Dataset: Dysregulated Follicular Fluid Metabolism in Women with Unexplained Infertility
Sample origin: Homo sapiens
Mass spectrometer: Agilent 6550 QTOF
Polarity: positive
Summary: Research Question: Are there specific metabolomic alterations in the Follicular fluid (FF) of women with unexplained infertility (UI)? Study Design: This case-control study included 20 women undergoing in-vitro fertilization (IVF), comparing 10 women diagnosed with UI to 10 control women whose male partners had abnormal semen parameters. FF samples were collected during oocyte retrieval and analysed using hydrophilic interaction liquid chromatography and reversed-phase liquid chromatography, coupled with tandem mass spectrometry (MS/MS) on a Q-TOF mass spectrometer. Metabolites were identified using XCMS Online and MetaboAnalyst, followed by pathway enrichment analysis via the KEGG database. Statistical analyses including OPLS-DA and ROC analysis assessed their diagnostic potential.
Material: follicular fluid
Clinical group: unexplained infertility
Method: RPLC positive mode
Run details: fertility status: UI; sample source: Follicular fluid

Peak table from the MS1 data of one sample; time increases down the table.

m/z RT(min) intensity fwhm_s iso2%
253.105 22.36 3.6e2 9 -
434.856 22.36 3.4e2 11 -
221.114 22.36 3.2e2 18 -
147.053 22.37 1.2e3 50 -
162.065 22.37 5.5e2 16 -
181.084 22.37 5.3e2 46 -
245.099 22.37 4.2e2 15 -
132.901 22.37 3.3e2 24 -
134.886 22.37 3.2e2 9 -
112.976 22.37 2.9e2 7 -
165.053 22.39 5.6e2 23 -
133.065 22.39 5.2e2 40 -
156.137 22.39 3.8e2 14 -
252.800 22.39 3.4e2 20 -
534.577 22.39 3.3e2 12 -
155.106 22.41 4.8e2 21 -
161.068 22.41 4.6e2 24 -
147.023 22.41 3.5e2 17 -
268.152 22.41 2.7e2 16 -
130.085 22.44 4.5e2 12 -
137.042 22.46 7.6e2 34 -
199.094 22.46 4.7e2 36 -
209.153 22.46 3.7e2 25 -
189.070 22.46 3.7e2 5 -
155.040 22.46 3.3e2 8 -
159.114 22.46 3.3e2 18 -
139.987 22.46 3.2e2 8 -
146.064 22.47 8.1e2 16 -
536.572 22.47 4.6e2 18 -
362.698 22.47 2.9e2 9 -
174.054 22.49 4.1e2 14 -
392.950 22.49 4.1e2 11 -
126.091 22.49 3.9e2 15 -
147.116 22.49 3.2e2 7 -
196.069 22.49 2.8e2 13 -
238.058 22.53 4.1e2 10 -
174.057 22.53 4.0e2 14 -
255.047 22.56 5.0e2 16 -
150.056 22.56 5.0e2 20 -
162.111 22.56 3.5e2 17 -
143.082 22.56 3.4e2 11 -
478.616 22.56 3.2e2 13 -
153.065 22.58 4.2e2 8 -
147.022 22.58 4.1e2 13 -
184.028 22.58 4.0e2 23 -
133.973 22.58 3.9e2 13 -
265.059 22.58 3.6e2 12 -
120.108 22.58 3.6e2 10 -
197.078 22.58 3.5e2 12 -
147.045 22.59 1.7e3 25 -
129.068 22.59 6.0e2 33 -
175.017 22.59 4.1e2 26 -
101.021 22.59 3.6e2 14 -
173.997 22.59 3.0e2 7 -
155.070 22.61 4.6e2 9 -
146.091 22.61 4.2e2 32 -
155.037 22.61 3.0e2 8 -
166.050 22.64 5.3e2 22 -
117.994 22.64 4.8e2 14 -
237.063 22.64 4.6e2 18 -
130.996 22.66 5.0e2 10 -
102.055 22.66 4.1e2 11 -
112.968 22.66 4.1e2 10 -
158.020 22.66 3.5e2 11 -
160.095 22.66 3.4e2 13 -
259.056 22.67 5.0e2 41 -
127.111 22.67 3.4e2 6 -
163.036 22.69 1.0e3 16 -
140.034 22.69 4.6e2 32 -
193.046 22.69 3.6e2 9 -
193.083 22.69 3.4e2 10 -
244.103 22.69 3.2e2 10 -
175.074 22.71 4.1e2 24 -
157.069 22.75 6.2e2 12 -
115.074 22.75 6.1e2 21 -
187.062 22.75 5.3e2 17 -
128.106 22.75 4.7e2 43 -
112.977 22.75 4.0e2 11 -
153.061 22.76 4.4e2 11 -
165.055 22.76 4.4e2 11 -
198.861 22.76 3.9e2 13 -
134.070 22.76 3.3e2 17 -
137.044 22.78 6.5e2 8 -
142.983 22.78 4.9e2 43 -
178.122 22.78 4.2e2 13 -
302.194 22.78 3.1e2 11 -
209.114 22.80 4.2e2 7 -
476.618 22.80 3.4e2 9 -
235.095 22.83 5.5e2 50 -
163.112 22.83 4.7e2 15 -
146.060 22.84 1.1e3 26 -
174.056 22.84 4.5e2 6 -
182.066 22.86 2.8e2 8 -
482.635 22.89 3.9e2 17 -
200.000 22.89 3.1e2 9 -
